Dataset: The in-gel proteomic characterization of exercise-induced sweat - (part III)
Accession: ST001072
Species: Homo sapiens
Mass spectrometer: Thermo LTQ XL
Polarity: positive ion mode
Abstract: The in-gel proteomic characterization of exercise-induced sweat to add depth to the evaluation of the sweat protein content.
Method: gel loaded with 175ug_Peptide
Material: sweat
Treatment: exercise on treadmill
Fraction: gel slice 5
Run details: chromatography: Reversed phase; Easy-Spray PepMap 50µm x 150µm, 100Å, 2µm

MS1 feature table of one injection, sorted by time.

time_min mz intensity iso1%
42.37 1038.582 2.8e4 -
42.37 1264.491 2.7e4 98
42.37 357.250 2.4e4 -
42.37 1272.154 2.2e4 -
42.37 367.234 1.9e4 -
42.37 1568.118 1.6e4 -
42.37 1282.796 1.6e4 123
42.37 1265.828 1.3e4 -
42.53 1272.488 1.8e4 -
43.14 1087.580 1.6e4 -
44.07 1121.528 6.8e4 56
44.07 1234.612 2.6e4 71
44.69 1127.083 2.1e4 -
45.00 871.432 4.0e4 -
45.00 383.266 3.0e4 -
45.15 1116.182 1.7e5 -
45.15 1116.383 1.2e5 -
45.15 1115.781 8.3e4 -
45.15 1115.088 3.4e4 -
45.15 1016.542 3.0e4 109
45.15 787.951 2.6e4 -
45.15 1114.837 2.2e4 -
45.31 1473.903 1.2e5 208
45.31 1489.559 7.1e4 -
45.31 1492.206 5.5e4 -
45.31 1495.212 3.5e4 134
45.31 1507.196 2.8e4 140
45.31 1519.514 2.6e4 -
45.31 1480.246 2.4e4 -
45.31 1514.857 2.4e4 -
45.31 1486.551 2.2e4 221
45.31 1394.977 1.5e4 -
45.48 657.235 7.4e5 25
45.48 366.140 3.3e5 13
45.48 1489.225 1.0e5 36
45.48 1496.551 7.7e4 35
45.48 1481.229 6.7e4 194
45.48 1489.891 6.2e4 59
45.48 1499.535 6.0e4 76
45.48 1492.542 6.0e4 -
